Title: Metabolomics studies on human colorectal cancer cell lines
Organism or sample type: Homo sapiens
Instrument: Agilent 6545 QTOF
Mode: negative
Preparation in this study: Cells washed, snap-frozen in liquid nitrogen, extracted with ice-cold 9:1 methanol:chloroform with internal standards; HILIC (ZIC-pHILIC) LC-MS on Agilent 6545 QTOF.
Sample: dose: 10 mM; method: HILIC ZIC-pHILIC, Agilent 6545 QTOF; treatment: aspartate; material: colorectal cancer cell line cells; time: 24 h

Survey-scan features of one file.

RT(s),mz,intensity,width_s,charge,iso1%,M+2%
1724,231.005,1.1e4,6,-,-,-
1724,350.859,1.0e4,7,1,33,-
1724,388.891,9.8e3,4,-,-,-
1724,288.994,9.5e3,5,-,-,-
1724,467.139,9.4e3,7,1,31,-
1724,238.996,8.3e3,6,-,-,-
1724,411.111,8.1e3,7,-,-,-
1724,286.911,7.5e3,5,-,-,-
1724,267.179,7.1e3,3,-,-,-
1724,131.006,7.0e3,5,-,-,-
1724,294.982,6.3e3,5,-,-,-
1724,338.992,6.0e3,7,-,-,-
1724,244.984,5.4e3,7,-,-,-
1724,268.161,5.0e3,7,-,-,-
1724,199.006,4.5e3,8,-,-,-
1724,178.994,4.3e3,7,-,-,-
1724,388.989,4.3e3,7,-,-,-
1724,376.855,4.1e3,9,-,-,-
1724,208.950,4.0e3,4,-,-,-
1724,414.124,3.9e3,7,-,-,-
1724,92.996,3.9e3,4,-,-,-
1724,200.985,3.8e3,3,-,-,-
1724,545.105,3.7e3,7,-,-,-
1724,228.990,3.7e3,4,-,-,-
1724,222.983,3.5e3,5,-,-,-
1724,172.007,3.4e3,5,-,-,-
1724,245.004,3.2e3,4,-,-,-
1724,288.907,3.1e3,7,-,-,-
1724,270.890,3.0e3,6,-,-,-
1724,139.999,2.5e3,3,-,-,-
1724,179.010,2.5e3,3,-,-,-
1724,388.967,7.1e3,6,-,-,-
1724,466.867,6.9e3,5,-,-,-
1724,181.006,6.8e3,6,-,-,-
1724,286.912,6.1e3,5,-,-,-
1724,281.002,5.8e3,8,-,-,-
1724,372.973,3.2e3,6,-,-,-
1724,295.002,3.0e3,5,-,-,-
1724,454.833,3.0e3,6,-,-,-
1725,257.923,1.1e4,6,-,-,-
1725,666.827,1.1e4,5,1,50,40
1725,640.829,1.0e4,4,1,49,32
1725,318.886,9.8e3,5,-,-,-
1725,614.837,9.1e3,4,1,35,33
1725,648.816,9.0e3,5,1,53,35
1725,655.797,8.8e3,4,-,-,-
1725,622.848,8.4e3,7,-,-,-
1725,95.992,8.4e3,8,-,-,-
1725,413.822,7.9e3,5,-,-,-
1725,77.970,7.4e3,19,-,-,-
1725,606.853,7.0e3,4,-,-,-
1725,257.942,6.9e3,7,-,-,-
1725,744.801,6.7e3,5,1,51,39
1725,770.794,6.5e3,4,1,51,53
1725,551.820,6.3e3,5,-,-,-
1725,594.773,5.7e3,4,-,-,-
1725,491.854,5.4e3,5,-,-,-
1725,587.852,5.0e3,5,-,-,-
1725,318.907,4.9e3,5,-,-,-
1725,569.836,4.8e3,5,-,-,-
1725,684.820,4.7e3,4,-,-,-
1725,371.889,4.6e3,5,-,-,-
1725,691.818,4.4e3,6,-,-,-
1725,810.842,4.2e3,5,-,-,-
1725,77.981,4.0e3,30,-,-,-
1725,491.799,4.0e3,6,-,-,-
1725,630.799,4.0e3,3,-,-,-
1725,388.912,3.9e3,6,-,-,-
1725,612.787,3.6e3,4,-,-,-
1725,276.931,3.6e3,5,-,-,-
1725,769.797,3.6e3,5,-,-,-
1725,417.896,3.3e3,3,-,-,-
1725,214.931,3.2e3,43,-,-,-
1725,438.877,3.1e3,6,-,-,-
1725,509.872,3.1e3,8,-,-,-
1725,492.798,3.1e3,3,-,-,-
1725,438.988,3.0e3,8,-,-,-
1726,533.811,1.2e4,5,-,-,-
1726,439.898,1.2e4,4,-,-,-
1726,544.844,1.1e4,5,1,32,21
1726,752.784,1.1e4,4,1,63,41
1726,777.780,9.9e3,5,-,-,-
1726,490.802,9.7e3,5,-,-,-
1726,560.803,9.2e3,5,1,47,32
1726,804.773,9.2e3,5,1,57,38
1726,692.816,8.9e3,5,1,56,42
1726,726.793,8.2e3,5,1,52,35
1726,882.750,8.2e3,5,1,61,44
1726,197.957,8.1e3,11,-,-,-
1726,681.793,7.9e3,5,-,-,-
1726,718.808,7.3e3,5,1,50,-
1726,760.766,7.2e3,5,-,-,-
1726,78.968,7.1e3,6,-,-,-
1726,796.787,6.8e3,4,1,57,43
1726,881.753,6.7e3,4,-,-,-
1726,432.885,6.6e3,4,-,-,-
1726,856.755,6.5e3,4,1,72,54
1726,803.775,6.4e3,4,-,-,-
1726,604.813,6.1e3,4,1,44,40
1726,637.784,6.1e3,4,-,-,-
1726,734.773,5.7e3,4,1,52,-
1726,379.906,5.4e3,7,-,-,-
1726,759.769,5.2e3,4,-,-,-
1726,725.798,4.7e3,5,-,-,-
1726,830.764,4.6e3,4,1,67,-
1726,78.977,4.6e3,7,-,-,-
1726,559.807,4.5e3,5,-,-,-
1726,698.804,4.4e3,5,-,-,-
1726,874.763,4.4e3,4,1,78,-
1726,259.939,4.4e3,7,-,-,-
1726,751.786,4.3e3,4,-,-,-
1726,855.758,4.2e3,3,-,-,-
1726,613.837,4.2e3,4,-,-,-
1726,339.921,4.0e3,6,-,-,-
1726,838.746,4.0e3,3,-,-,-
1726,576.822,3.9e3,4,-,-,-
1726,959.728,3.8e3,3,-,-,-
1726,603.814,3.7e3,5,-,-,-
1726,665.825,3.6e3,5,-,-,-
1726,795.788,3.6e3,4,-,-,-
1726,717.810,3.4e3,4,-,-,-
1726,900.757,3.4e3,3,-,-,-
1726,620.827,3.2e3,4,-,-,-
1726,743.803,3.2e3,5,-,-,-
1726,664.781,3.0e3,3,-,-,-
1726,647.820,3.0e3,5,-,-,-
1726,379.931,2.8e3,26,-,-,-
1726,498.845,2.8e3,3,-,-,-
1726,522.844,2.8e3,3,-,-,-
1726,822.779,2.7e3,4,-,-,-
1726,621.825,1.1e4,5,-,-,-
1726,380.926,6.2e3,9,-,-,-
1726,543.848,5.4e3,6,-,-,-
1726,178.911,5.4e3,8,-,-,-
1726,561.858,4.6e3,5,-,-,-
1726,960.728,4.1e3,4,1,77,-
1726,197.975,3.9e3,11,-,-,-
1726,275.880,3.8e3,5,-,-,-
1726,448.845,3.8e3,3,-,-,-
1726,210.900,3.6e3,7,-,-,-
1726,301.930,3.4e3,30,-,-,-
1726,908.746,3.1e3,4,1,75,-
1726,288.877,2.9e3,5,-,-,-
1726,986.722,2.9e3,3,-,-,-
1726,331.000,2.6e3,7,-,-,-
1726,786.763,2.6e3,3,-,-,-
1726,708.784,2.5e3,5,-,-,-
1726,907.748,2.5e3,3,-,-,-
1727,293.911,1.2e4,3,-,-,-
1727,233.942,8.5e3,6,-,-,-
1727,214.914,7.6e3,6,-,-,-
1727,100.934,7.6e3,7,-,-,-
1727,302.928,7.1e3,24,-,-,-
1727,132.923,6.1e3,7,-,-,-
1727,132.937,3.7e3,9,-,-,-
1727,362.894,2.8e3,10,-,-,-
1728,251.030,1.1e4,25,-,-,-
1728,115.934,6.5e3,8,-,-,-
1728,79.958,5.5e3,26,-,-,-
1728,302.948,4.3e3,14,-,-,-
1728,109.942,3.7e3,20,-,-,-
1728,288.948,3.7e3,17,-,-,-
1728,100.946,3.7e3,9,-,-,-
1728,541.473,3.3e3,16,-,-,-
1728,241.983,2.6e3,24,-,-,-
1729,242.960,1.1e4,22,-,-,-
1729,242.979,6.8e3,15,-,-,-
1729,434.121,6.6e3,6,-,-,-
1729,241.964,5.1e3,26,-,-,-
1729,349.873,2.9e3,42,-,-,-
1730,248.078,3.4e3,10,-,-,-
1730,163.051,2.9e3,18,-,-,-
1731,394.997,2.5e3,6,-,-,-
1731,347.124,2.3e3,9,-,-,-
1734,472.966,3.0e3,5,-,-,-
1735,312.193,2.7e3,7,-,-,-
1736,326.208,2.6e3,8,-,-,-
1737,111.000,5.5e3,35,-,-,-
1737,90.021,5.0e3,103,-,-,-
1737,499.173,4.5e3,9,-,-,-
1737,276.044,4.5e3,15,-,-,-
1737,340.203,3.9e3,81,-,-,-
1737,344.999,3.6e3,26,-,-,-
1737,499.148,8.4e3,21,1,35,22
1737,331.001,4.4e3,12,-,-,-
1737,398.063,2.8e3,19,-,-,-
1738,155.988,8.3e3,72,-,-,-
1738,485.132,7.7e3,17,1,37,-
1738,527.066,6.3e3,9,-,-,-
1738,513.164,5.1e3,18,1,31,-
1738,156.004,4.0e3,21,-,-,-
1738,111.013,3.3e3,89,-,-,-
1739,604.014,8.2e3,17,1,39,25
1739,247.457,6.8e3,5,-,-,-
1739,484.902,4.8e3,14,-,-,-
1739,184.937,4.1e3,14,-,-,-
1739,254.021,3.4e3,7,-,-,-
1739,313.168,2.6e3,7,-,-,-
1739,137.940,1.2e4,20,-,-,-
1739,90.010,9.7e3,118,-,-,-
